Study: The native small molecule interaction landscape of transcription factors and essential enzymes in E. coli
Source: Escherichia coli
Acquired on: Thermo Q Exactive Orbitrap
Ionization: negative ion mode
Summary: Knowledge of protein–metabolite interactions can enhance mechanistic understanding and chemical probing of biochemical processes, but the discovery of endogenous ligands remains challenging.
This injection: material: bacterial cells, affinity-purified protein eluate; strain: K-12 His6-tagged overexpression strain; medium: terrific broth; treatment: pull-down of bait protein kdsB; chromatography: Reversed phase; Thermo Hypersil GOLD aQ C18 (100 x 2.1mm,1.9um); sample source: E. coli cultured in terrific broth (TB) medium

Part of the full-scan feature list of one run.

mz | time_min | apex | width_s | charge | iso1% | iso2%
642.780 | 1.05 | 1.1e5 | 14 | - | - | -
295.946 | 1.05 | 1.0e5 | 7 | - | - | -
841.719 | 1.05 | 9.3e4 | 6 | - | - | -
124.982 | 1.05 | 8.6e4 | 18 | - | - | -
147.065 | 1.07 | 1.1e5 | 19 | - | - | -
207.138 | 1.07 | 1.1e5 | 8 | - | - | -
145.086 | 1.07 | 1.0e5 | 21 | - | - | -
164.977 | 1.07 | 9.7e4 | 11 | - | - | -
161.117 | 1.07 | 9.3e4 | 14 | - | - | -
196.966 | 1.07 | 8.8e4 | 12 | - | - | -
418.855 | 1.07 | 8.4e4 | 15 | - | - | -
302.931 | 1.09 | 1.1e5 | 12 | - | - | -
930.203 | 1.09 | 9.9e4 | 6 | - | - | -
645.295 | 1.09 | 9.8e4 | 7 | - | - | -
569.804 | 1.09 | 9.3e4 | 12 | - | - | -
545.852 | 1.09 | 8.1e4 | 7 | - | - | -
239.128 | 1.09 | 7.0e4 | 14 | - | - | -
674.797 | 1.11 | 1.1e5 | 13 | - | - | -
706.778 | 1.11 | 1.0e5 | 9 | - | - | -
983.185 | 1.11 | 1.0e5 | 9 | - | - | -
1288.572 | 1.11 | 9.9e4 | 9 | - | - | -
470.872 | 1.11 | 9.9e4 | 14 | - | - | -
337.921 | 1.11 | 9.5e4 | 11 | - | - | -
536.842 | 1.11 | 9.4e4 | 12 | - | - | -
780.762 | 1.11 | 9.2e4 | 16 | - | - | -
963.188 | 1.11 | 8.9e4 | 5 | - | - | -
218.985 | 1.11 | 8.6e4 | 12 | - | - | -
683.767 | 1.11 | 7.2e4 | 11 | - | - | -
1090.135 | 1.13 | 1.1e5 | 7 | - | - | -
813.734 | 1.13 | 1.1e5 | 11 | - | - | -
964.683 | 1.13 | 1.1e5 | 7 | - | - | -
705.771 | 1.13 | 1.1e5 | 11 | - | - | -
833.744 | 1.13 | 1.0e5 | 5 | - | - | -
951.187 | 1.13 | 1.0e5 | 9 | - | - | -
857.375 | 1.13 | 9.5e4 | 11 | - | - | -
896.038 | 1.13 | 9.0e4 | 9 | - | - | -
911.700 | 1.15 | 1.1e5 | 9 | - | - | -
575.803 | 1.15 | 1.1e5 | 14 | - | - | -
800.766 | 1.15 | 9.3e4 | 8 | - | - | -
463.840 | 1.15 | 8.2e4 | 11 | - | - | -
295.405 | 1.17 | 1.0e5 | 12 | - | - | -
399.883 | 1.17 | 9.3e4 | 13 | - | - | -
376.883 | 1.17 | 8.0e4 | 12 | - | - | -
203.986 | 1.19 | 1.0e5 | 9 | - | - | -
392.854 | 1.19 | 9.3e4 | 19 | - | - | -
253.927 | 1.19 | 7.8e4 | 15 | - | - | -
343.879 | 1.21 | 9.9e4 | 9 | - | - | -
309.951 | 1.21 | 8.1e4 | 11 | - | - | -
269.958 | 1.21 | 7.3e4 | 17 | - | - | -
134.972 | 1.23 | 1.1e5 | 28 | - | - | -
135.893 | 1.23 | 9.7e4 | 14 | - | - | -
190.943 | 1.23 | 5.6e4 | 13 | - | - | -
123.970 | 1.23 | 4.7e4 | 12 | - | - | -
167.052 | 1.25 | 8.4e4 | 37 | - | - | -
119.034 | 1.27 | 5.8e4 | 38 | - | - | -
350.839 | 1.27 | 4.5e4 | 21 | - | - | -
207.952 | 1.27 | 4.0e4 | 10 | - | - | -
122.031 | 1.27 | 3.7e4 | 32 | - | - | -
248.913 | 1.27 | 3.7e4 | 11 | - | - | -
111.019 | 1.29 | 5.4e4 | 386 | - | - | -
284.867 | 1.35 | 9.5e4 | 30 | - | - | -
390.831 | 1.35 | 5.9e4 | 23 | - | - | -
179.091 | 1.35 | 2.9e4 | 56 | - | - | -
169.122 | 1.37 | 3.3e4 | 369 | - | - | -
158.933 | 1.39 | 3.3e4 | 23 | - | - | -
172.105 | 1.41 | 2.7e4 | 327 | - | - | -
244.874 | 1.43 | 9.8e4 | 38 | - | - | -
118.941 | 1.45 | 2.8e4 | 48 | - | - | -
204.912 | 1.45 | 2.3e4 | 6 | - | - | -
147.029 | 1.47 | 6.9e4 | 35 | - | - | -
217.071 | 1.47 | 6.2e4 | 16 | - | - | -
203.055 | 1.47 | 5.7e4 | 27 | - | - | -
159.102 | 1.47 | 4.4e4 | 368 | - | - | -
247.082 | 1.47 | 3.7e4 | 18 | - | - | -
132.899 | 1.47 | 3.0e4 | 22 | - | - | -
218.895 | 1.47 | 2.4e4 | 25 | - | - | -
145.013 | 1.47 | 2.1e4 | 13 | - | - | -
125.899 | 1.49 | 9.5e4 | 16 | - | - | -
184.061 | 1.49 | 4.3e4 | 25 | - | - | -
189.039 | 1.49 | 3.5e4 | 16 | - | - | -
135.944 | 1.49 | 2.4e4 | 11 | - | - | -
245.103 | 1.51 | 6.0e4 | 18 | - | - | -
219.087 | 1.51 | 5.4e4 | 25 | - | - | -
261.134 | 1.51 | 3.7e4 | 13 | - | - | -
149.044 | 1.51 | 3.5e4 | 61 | - | - | -
243.087 | 1.51 | 3.0e4 | 29 | - | - | -
214.832 | 1.51 | 2.8e4 | 10 | - | - | -
215.055 | 1.51 | 2.8e4 | 13 | - | - | -
242.067 | 1.51 | 2.5e4 | 20 | - | - | -
216.087 | 1.51 | 2.2e4 | 15 | - | - | -
259.082 | 1.51 | 2.2e4 | 11 | - | - | -
255.087 | 1.51 | 2.0e4 | 16 | - | - | -
257.103 | 1.53 | 4.0e4 | 36 | - | - | -
169.848 | 1.53 | 3.7e4 | 18 | - | - | -
228.087 | 1.53 | 2.6e4 | 20 | - | - | -
273.098 | 1.53 | 2.2e4 | 14 | - | - | -
201.095 | 1.53 | 2.0e4 | 10 | - | - | -
305.124 | 1.53 | 1.6e4 | 8 | - | - | -
156.920 | 1.56 | 5.7e4 | 51 | - | - | -
259.118 | 1.56 | 4.5e4 | 33 | - | - | -
